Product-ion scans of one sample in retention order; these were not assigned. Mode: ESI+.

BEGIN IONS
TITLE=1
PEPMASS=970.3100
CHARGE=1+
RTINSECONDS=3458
281.100 135
282.118 135
341.098 136
342.070 219
355.125 462
356.049 292
357.129 690
358.082 127
359.078 234
371.113 136
372.247 259
373.678 202
429.207 606
430.062 502
431.202 826
432.142 561
433.177 397
446.688 226
653.215 190
786.748 128
893.193 999
907.242 493
END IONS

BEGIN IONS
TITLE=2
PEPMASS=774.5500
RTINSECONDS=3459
184.035 392
237.078 61
390.306 44
414.307 66
481.262 33
633.612 177
651.600 89
731.540 999
732.186 44
END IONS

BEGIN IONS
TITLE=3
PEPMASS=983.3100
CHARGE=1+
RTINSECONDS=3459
237.166 257
265.036 202
281.002 245
303.243 204
341.152 217
374.410 487
403.338 365
430.242 189
446.341 333
489.154 215
603.627 811
623.090 211
683.780 453
723.666 416
769.899 336
779.390 999
844.956 237
905.967 597
923.787 356
964.911 864
966.010 853
980.297 216
END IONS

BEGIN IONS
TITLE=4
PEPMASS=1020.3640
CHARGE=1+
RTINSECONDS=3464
269.088 413
496.225 682
505.485 468
715.347 475
722.134 404
739.714 437
746.463 508
836.812 727
837.736 517
862.524 936
888.493 431
900.622 506
920.809 407
957.868 549
959.840 483
960.821 440
963.553 419
974.281 545
975.292 780
986.114 488
1002.700 999
1004.031 551
END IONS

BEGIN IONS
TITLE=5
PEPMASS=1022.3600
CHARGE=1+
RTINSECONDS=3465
424.367 214
431.116 265
499.485 337
589.478 224
613.882 236
627.880 294
632.247 366
656.579 380
701.688 253
713.221 444
740.454 212
747.000 402
765.034 455
805.619 470
819.557 423
846.698 319
893.925 452
941.958 196
945.547 381
961.975 475
968.011 325
1004.089 999
END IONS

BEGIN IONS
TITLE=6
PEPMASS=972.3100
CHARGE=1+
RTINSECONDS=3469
282.971 100
319.128 149
344.003 116
355.195 141
356.224 113
357.076 386
358.174 160
359.063 214
374.302 118
431.178 646
432.108 372
433.103 432
435.226 166
449.081 141
507.362 103
523.115 124
892.910 117
895.191 999
909.361 279
911.844 106
953.878 191
954.877 183
END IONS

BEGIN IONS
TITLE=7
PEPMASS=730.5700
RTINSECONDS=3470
184.021 34
338.280 30
339.306 52
340.305 54
341.297 33
364.239 91
365.290 137
366.266 103
367.346 30
390.312 165
391.299 271
392.293 261
393.303 122
394.312 73
589.571 999
712.617 148
END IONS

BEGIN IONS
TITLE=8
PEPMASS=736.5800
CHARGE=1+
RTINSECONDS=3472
183.999 999
184.990 308
185.989 146
END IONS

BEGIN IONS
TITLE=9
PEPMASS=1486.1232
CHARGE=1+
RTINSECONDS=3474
498.375 111
681.573 147
700.394 257
718.633 421
719.638 111
722.770 131
735.759 341
736.477 145
749.594 276
750.628 364
751.640 186
767.723 719
768.608 999
782.553 221
835.575 279
859.191 169
920.848 163
935.894 150
936.544 226
951.701 279
1174.917 221
1229.829 311
END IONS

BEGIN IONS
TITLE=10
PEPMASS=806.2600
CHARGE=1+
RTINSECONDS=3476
163.061 30
184.074 170
237.080 999
238.080 258
239.076 266
311.099 71
312.099 30
313.096 32
END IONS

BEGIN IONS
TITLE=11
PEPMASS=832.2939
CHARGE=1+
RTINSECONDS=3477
104.107 20
119.086 31
125.000 26
146.982 522
149.044 35
184.073 954
185.077 46
186.077 20
221.085 52
237.079 179
281.052 43
285.010 24
299.061 47
341.305 70
355.069 105
359.031 20
469.268 23
478.329 21
627.534 130
648.567 34
649.516 999
773.508 140
END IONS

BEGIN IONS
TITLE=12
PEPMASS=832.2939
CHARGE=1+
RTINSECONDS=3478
183.990 53
281.010 28
355.031 113
503.062 23
647.599 40
649.625 171
690.650 21
691.709 21
754.566 21
755.353 128
772.684 90
773.549 999
774.552 24
796.505 20
813.705 29
814.707 58
END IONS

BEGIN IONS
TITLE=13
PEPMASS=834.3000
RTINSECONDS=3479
183.990 67
355.036 50
371.037 34
429.085 23
445.098 30
649.566 45
650.580 21
651.588 200
757.320 31
773.764 20
774.648 171
775.566 999
776.581 28
791.414 23
END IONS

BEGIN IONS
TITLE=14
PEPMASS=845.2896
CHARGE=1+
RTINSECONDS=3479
183.965 217
184.787 23
477.437 26
562.440 22
564.323 36
659.580 31
661.705 72
662.616 24
663.639 84
704.714 73
705.695 999
706.556 40
716.957 21
775.877 24
786.567 199
787.550 504
801.812 46
802.756 52
803.783 48
811.086 23
827.816 44
828.710 48
END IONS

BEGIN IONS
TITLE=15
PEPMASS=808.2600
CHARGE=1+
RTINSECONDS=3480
125.000 32
146.982 385
163.061 36
184.073 988
185.078 49
237.079 999
238.080 482
239.076 663
240.077 119
241.073 50
311.099 37
312.099 31
313.096 61
603.534 162
624.569 48
625.515 279
749.507 57
END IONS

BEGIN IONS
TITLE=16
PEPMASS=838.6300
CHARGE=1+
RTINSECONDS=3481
184.031 999
184.959 102
652.636 22
653.624 279
756.681 54
778.631 111
779.663 60
791.605 27
END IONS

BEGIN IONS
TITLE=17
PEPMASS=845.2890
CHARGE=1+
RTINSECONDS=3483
184.126 252
185.063 35
511.552 37
540.192 37
549.211 38
659.617 43
660.856 149
661.678 42
662.630 43
703.768 224
704.735 198
755.969 39
782.967 51
784.951 84
785.667 999
786.626 896
801.575 93
802.631 154
826.726 207
827.740 271
836.068 37
836.797 89
END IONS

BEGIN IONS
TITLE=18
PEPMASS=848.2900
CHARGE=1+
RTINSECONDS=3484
184.038 791
184.926 114
392.262 94
479.385 130
563.991 63
591.345 101
663.811 215
664.604 72
665.586 105
706.573 156
707.693 760
766.619 99
767.843 97
771.241 166
785.738 123
787.845 123
788.553 999
789.605 478
799.284 66
829.637 62
830.775 324
831.953 83
END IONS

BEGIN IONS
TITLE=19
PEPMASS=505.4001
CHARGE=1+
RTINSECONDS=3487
281.181 109
282.122 110
283.096 389
300.264 53
343.107 135
417.173 191
421.372 61
441.381 53
442.331 122
445.359 264
446.512 77
447.496 214
459.407 155
460.434 619
461.264 81
469.528 71
470.391 61
486.562 119
487.465 999
488.403 338
489.097 262
497.028 179
END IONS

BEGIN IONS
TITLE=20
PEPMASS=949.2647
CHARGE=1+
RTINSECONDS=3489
450.927 218
458.447 340
491.368 297
506.710 321
585.736 321
635.531 251
644.204 326
683.974 277
692.399 360
784.869 258
810.898 315
867.327 225
875.636 220
879.650 242
886.032 572
886.778 342
889.694 283
893.530 302
903.636 291
931.100 999
931.798 892
932.629 322
END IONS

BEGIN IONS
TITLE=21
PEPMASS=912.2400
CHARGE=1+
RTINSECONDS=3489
149.045 241
184.073 199
223.064 199
225.043 215
281.051 269
282.052 210
283.049 190
285.010 532
286.011 225
287.008 358
299.061 310
301.059 266
342.018 184
343.014 249
355.070 845
356.070 700
357.068 999
358.069 324
359.033 263
359.064 244
360.030 260
361.027 472
END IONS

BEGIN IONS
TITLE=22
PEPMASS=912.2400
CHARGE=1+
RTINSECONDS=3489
280.979 367
281.999 282
283.017 468
341.001 414
343.058 493
355.097 435
356.111 486
357.022 719
358.087 308
371.077 622
372.049 545
373.042 864
374.104 426
375.094 276
431.117 779
433.160 280
445.172 351
446.078 440
447.097 999
448.085 372
449.097 548
522.112 281
END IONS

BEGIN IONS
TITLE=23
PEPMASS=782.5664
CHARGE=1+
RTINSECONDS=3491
125.000 33
146.982 250
184.073 999
577.519 88
598.554 112
599.559 202
722.545 30
723.565 50
END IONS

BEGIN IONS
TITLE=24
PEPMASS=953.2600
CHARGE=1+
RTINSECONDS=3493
345.364 500
373.104 412
378.020 623
405.341 936
407.686 409
433.417 839
533.840 624
565.534 450
601.443 564
656.860 486
691.693 506
707.751 483
788.271 527
811.863 358
832.766 326
834.824 916
852.026 328
866.842 435
893.700 565
909.850 547
935.875 999
936.665 348
END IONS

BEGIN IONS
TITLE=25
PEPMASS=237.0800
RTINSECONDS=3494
116.968 544
134.979 76
152.989 23
195.036 999
237.081 270
END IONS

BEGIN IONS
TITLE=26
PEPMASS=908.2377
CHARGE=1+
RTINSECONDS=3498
149.045 104
167.055 22
223.064 131
225.043 99
267.000 49
281.052 246
285.010 376
297.084 20
299.062 321
341.018 261
355.070 999
359.029 400
371.103 51
415.035 24
429.089 87
END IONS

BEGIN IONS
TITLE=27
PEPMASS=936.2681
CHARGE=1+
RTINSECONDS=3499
281.171 622
299.108 279
327.049 213
341.154 512
355.128 496
359.072 121
371.189 999
429.150 430
445.034 665
445.889 148
447.054 150
504.017 122
519.281 192
523.315 115
652.334 119
676.608 119
683.700 116
753.780 302
833.732 367
876.769 112
885.535 180
918.692 526
END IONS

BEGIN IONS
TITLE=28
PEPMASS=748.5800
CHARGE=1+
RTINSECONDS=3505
184.008 688
184.960 77
185.981 20
364.217 99
385.292 30
605.594 81
606.633 136
607.600 999
624.662 68
730.472 24
END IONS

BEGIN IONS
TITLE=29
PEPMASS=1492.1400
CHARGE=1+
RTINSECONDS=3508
605.668 58
718.686 132
732.666 259
733.663 97
734.590 162
744.760 80
746.037 96
746.752 999
747.797 130
748.700 199
758.697 201
759.950 57
760.738 400
768.721 46
772.678 52
774.654 210
786.677 52
915.747 95
916.712 154
929.829 117
1433.163 105
1474.317 47
END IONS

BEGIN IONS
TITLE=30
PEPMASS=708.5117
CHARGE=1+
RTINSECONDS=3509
184.073 148
185.077 35
439.203 37
495.266 640
551.329 999
607.392 680
663.454 164
END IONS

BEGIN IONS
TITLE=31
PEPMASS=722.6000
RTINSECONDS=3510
184.073 999
185.077 248
186.078 106
598.554 112
END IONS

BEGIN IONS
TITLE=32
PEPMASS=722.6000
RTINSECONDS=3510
183.999 999
184.992 294
185.991 148
598.598 514
END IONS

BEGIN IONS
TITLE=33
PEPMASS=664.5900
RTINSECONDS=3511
551.384 36
552.346 134
607.599 161
608.423 999
609.226 50
629.569 24
END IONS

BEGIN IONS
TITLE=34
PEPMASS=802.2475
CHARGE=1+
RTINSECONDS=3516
184.063 811
185.096 132
237.072 33
385.446 46
412.380 32
414.337 46
415.358 28
418.378 178
639.798 28
659.731 33
660.677 182
661.691 158
677.594 238
678.647 261
679.638 106
742.664 96
743.674 81
757.627 59
758.602 999
759.615 784
783.755 148
784.722 171
END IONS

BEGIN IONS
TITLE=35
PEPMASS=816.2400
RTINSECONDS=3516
183.947 999
184.913 206
186.022 144
432.337 25
629.673 26
630.576 120
631.595 218
633.613 30
674.493 78
675.578 122
693.545 24
756.590 51
757.543 518
772.538 60
773.551 182
797.719 175
798.700 91
END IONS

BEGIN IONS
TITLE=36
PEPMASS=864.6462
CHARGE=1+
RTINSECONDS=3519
183.961 999
490.431 26
679.656 147
782.615 185
801.752 22
804.615 39
805.634 57
846.640 37
END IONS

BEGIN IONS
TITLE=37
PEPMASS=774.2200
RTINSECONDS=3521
184.017 339
185.099 24
207.048 80
237.026 999
266.947 34
311.058 159
355.020 161
371.059 219
385.101 66
390.338 20
429.067 89
459.147 62
503.068 34
632.005 31
632.629 180
633.586 107
650.631 154
651.549 25
731.503 233
END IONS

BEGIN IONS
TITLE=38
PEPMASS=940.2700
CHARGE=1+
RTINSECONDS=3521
266.997 850
284.027 393
357.141 319
359.069 497
372.178 394
373.074 474
430.055 308
445.242 999
447.953 557
449.064 433
450.100 412
579.580 730
638.191 522
655.550 479
869.110 407
877.028 453
879.594 467
880.753 945
902.724 334
921.717 779
922.838 958
924.310 373
END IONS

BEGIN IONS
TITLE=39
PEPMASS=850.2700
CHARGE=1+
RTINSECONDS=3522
183.986 340
266.906 139
281.061 156
340.949 220
343.031 138
355.064 463
356.042 274
357.045 295
371.033 531
372.040 434
373.154 329
429.115 175
430.114 123
431.148 242
445.033 387
446.089 256
447.109 488
521.130 152
768.740 226
790.560 868
791.543 999
832.632 159
END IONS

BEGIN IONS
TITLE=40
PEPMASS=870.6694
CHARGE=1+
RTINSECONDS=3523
184.011 226
306.053 88
490.438 115
499.291 55
563.311 47
586.191 52
627.639 67
685.629 999
686.662 64
687.615 153
729.852 140
782.690 83
783.583 87
785.715 105
792.063 52
810.689 230
811.622 811
812.707 229
827.665 150
834.856 60
852.835 666
853.764 66
END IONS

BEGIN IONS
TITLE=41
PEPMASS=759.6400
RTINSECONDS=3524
183.983 999
281.184 223
282.100 213
324.847 158
342.275 49
355.216 43
429.199 254
430.130 128
431.264 93
503.236 46
504.465 412
505.192 245
END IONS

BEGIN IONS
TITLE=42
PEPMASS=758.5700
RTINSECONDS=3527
184.029 999
237.042 30
281.033 65
309.212 22
429.051 37
503.122 55
574.541 75
575.558 55
617.618 174
659.597 20
660.592 28
681.272 31
697.532 50
698.546 584
699.536 513
740.788 50
END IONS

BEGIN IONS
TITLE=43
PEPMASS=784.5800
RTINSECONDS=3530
184.032 72
601.578 149
643.638 77
724.785 224
725.576 999
726.578 32
END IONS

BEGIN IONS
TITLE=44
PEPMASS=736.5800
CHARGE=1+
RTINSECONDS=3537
183.981 999
184.964 278
185.964 127
266.216 20
END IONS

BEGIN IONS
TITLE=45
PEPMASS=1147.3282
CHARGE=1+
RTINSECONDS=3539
267.019 23
281.031 106
281.969 29
324.941 29
341.101 81
342.085 33
355.012 235
356.027 188
371.152 95
372.123 31
429.088 245
430.102 219
445.176 63
446.069 27
503.137 120
504.203 52
578.268 41
1096.237 39
1111.007 101
1112.199 999
END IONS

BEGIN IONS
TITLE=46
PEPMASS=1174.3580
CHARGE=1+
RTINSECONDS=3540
266.899 111
281.062 262
282.098 129
324.972 106
340.986 377
341.965 191
355.008 859
356.094 415
371.054 231
372.072 99
429.072 999
430.146 727
445.186 150
446.162 165
503.159 329
504.129 266
520.250 67
577.299 61
578.143 82
651.243 84
1112.330 716
1165.903 66
END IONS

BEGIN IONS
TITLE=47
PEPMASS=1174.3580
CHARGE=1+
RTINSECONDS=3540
251.030 35
267.094 118
281.008 203
324.993 117
326.969 29
340.989 205
355.052 619
355.838 43
369.204 30
371.120 125
415.112 29
429.124 999
430.088 29
445.110 174
503.070 315
519.285 49
577.169 58
651.091 35
1095.497 20
1109.662 56
1110.576 45
1111.304 294
END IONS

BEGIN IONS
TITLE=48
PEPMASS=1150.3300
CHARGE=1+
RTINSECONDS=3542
281.095 40
282.053 54
341.089 40
355.150 121
356.204 62
357.149 112
429.115 179
430.188 141
431.132 167
432.152 51
433.273 35
445.228 31
446.221 33
447.136 49
503.154 42
504.104 63
505.265 39
1098.224 36
1099.148 58
1113.736 59
1114.792 265
1115.418 999
END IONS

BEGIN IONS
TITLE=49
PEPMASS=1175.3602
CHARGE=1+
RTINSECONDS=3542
281.053 535
328.031 165
341.029 235
343.119 199
355.037 999
356.056 508
357.040 413
358.179 192
370.938 164
429.140 810
430.169 418
431.191 589
432.125 273
445.222 188
446.211 276
447.377 176
503.152 230
504.173 167
505.199 455
506.029 272
1113.711 199
1114.353 903
END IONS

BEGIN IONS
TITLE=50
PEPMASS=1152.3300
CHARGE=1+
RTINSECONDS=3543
281.060 8
282.123 5
283.187 7
343.038 7
355.165 11
356.096 11
357.125 15
358.198 6
359.123 10
429.215 6
430.110 12
431.141 17
432.137 19
433.153 14
434.258 5
447.246 5
505.257 9
506.188 11
1101.343 8
1115.291 9
1117.181 139
1152.334 999
END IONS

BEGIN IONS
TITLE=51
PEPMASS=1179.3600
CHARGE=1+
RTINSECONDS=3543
281.093 576
341.081 164
342.097 193
343.229 156
355.072 617
356.263 458
357.147 775
358.066 344
359.079 267
371.192 270
372.092 170
429.194 461
430.164 544
431.134 999
432.176 402
433.110 358
434.223 160
445.355 177
447.390 326
505.442 300
506.246 324
1116.356 675
END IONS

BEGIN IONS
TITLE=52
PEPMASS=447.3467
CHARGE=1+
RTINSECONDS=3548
85.101 142
99.079 144
141.076 668
148.933 49
289.079 999
307.142 332
431.128 196
END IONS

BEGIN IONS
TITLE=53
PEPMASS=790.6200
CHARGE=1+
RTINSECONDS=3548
184.041 999
185.011 278
186.036 73
605.686 33
649.583 121
747.557 120
END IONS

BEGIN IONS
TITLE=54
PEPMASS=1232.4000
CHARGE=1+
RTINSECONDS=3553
356.126 552
650.387 500
653.582 350
768.734 551
771.616 406
790.734 515
796.844 403
805.702 644
818.903 999
826.773 494
829.398 441
860.627 615
918.694 478
970.575 527
1047.040 359
1116.977 652
1156.218 405
1157.931 753
1172.980 361
1186.236 355
1213.808 852
1215.552 475
END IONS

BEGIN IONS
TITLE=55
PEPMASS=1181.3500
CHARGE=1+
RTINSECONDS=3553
267.238 257
285.112 316
343.054 214
345.079 193
355.151 333
356.001 271
357.068 999
358.154 438
373.119 324
417.019 211
429.128 429
430.165 412
431.222 694
432.074 815
433.099 615
434.168 335
435.228 203
506.168 406
635.760 178
1118.151 780
1121.285 179
1164.076 414
END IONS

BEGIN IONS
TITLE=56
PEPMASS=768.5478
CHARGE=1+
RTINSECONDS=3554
183.977 28
627.564 999
628.259 29
708.551 23
709.541 609
725.518 176
END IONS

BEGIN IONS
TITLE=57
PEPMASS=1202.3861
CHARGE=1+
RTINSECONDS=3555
415.079 163
503.001 162
504.326 244
660.665 163
740.273 211
763.103 150
782.593 195
784.703 359
810.759 404
831.140 403
834.732 210
860.461 375
936.270 171
1032.244 133
1075.317 212
1113.546 166
1122.033 166
1130.074 180
1143.766 251
1160.203 403
1185.170 999
1186.282 431
END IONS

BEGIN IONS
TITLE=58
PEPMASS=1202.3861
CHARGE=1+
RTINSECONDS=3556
393.684 319
496.489 313
708.850 291
763.820 662
784.778 925
785.806 333
786.624 319
796.642 341
807.467 999
808.795 555
820.826 591
834.863 550
1028.564 420
1060.997 345
1095.203 392
1141.571 299
1142.213 406
1143.721 327
1157.232 463
1183.904 538
1184.886 767
1186.831 404
END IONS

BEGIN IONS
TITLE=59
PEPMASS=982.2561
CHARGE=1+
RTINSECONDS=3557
267.029 146
267.972 119
281.116 370
282.080 204
324.929 233
340.981 343
341.989 315
355.063 999
356.062 468
371.067 618
372.052 630
429.054 526
430.133 476
445.136 434
446.060 798
503.107 150
519.268 170
520.331 322
596.696 150
703.581 235
965.087 180
965.929 222
END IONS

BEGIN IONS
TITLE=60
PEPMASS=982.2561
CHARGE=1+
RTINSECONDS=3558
250.961 71
267.040 257
280.957 630
282.085 70
282.970 55
296.995 68
324.983 121
341.064 572
355.019 795
355.854 110
371.000 844
415.200 66
429.032 565
431.096 70
445.056 999
503.147 289
504.096 67
519.100 330
521.131 69
703.536 64
963.855 170
964.999 152
END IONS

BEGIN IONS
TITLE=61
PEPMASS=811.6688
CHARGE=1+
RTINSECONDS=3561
184.009 999
627.590 51
628.690 52
751.617 353
752.608 321
793.724 201
END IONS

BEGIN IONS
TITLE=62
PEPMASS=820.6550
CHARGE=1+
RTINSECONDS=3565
183.993 533
634.850 30
635.690 163
637.677 41
677.753 58
678.695 102
679.587 951
680.649 34
697.613 45
757.615 99
760.572 362
761.573 616
762.623 999
775.932 39
776.677 82
777.644 557
778.650 46
785.764 37
786.696 35
801.998 36
802.728 226
803.793 49
END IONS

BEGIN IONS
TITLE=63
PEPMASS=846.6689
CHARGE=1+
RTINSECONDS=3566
183.995 495
184.970 41
475.301 41
562.279 152
564.309 73
590.467 61
605.653 104
660.777 47
661.742 757
663.693 95
705.603 999
723.620 78
775.714 49
783.887 70
786.617 265
787.595 767
788.672 240
801.905 84
803.648 185
810.727 55
828.664 327
829.671 143
END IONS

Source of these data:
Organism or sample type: Mus musculus
Acquired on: LTQ Orbitrap Velos
Material: lung
Time: 4 days
Method: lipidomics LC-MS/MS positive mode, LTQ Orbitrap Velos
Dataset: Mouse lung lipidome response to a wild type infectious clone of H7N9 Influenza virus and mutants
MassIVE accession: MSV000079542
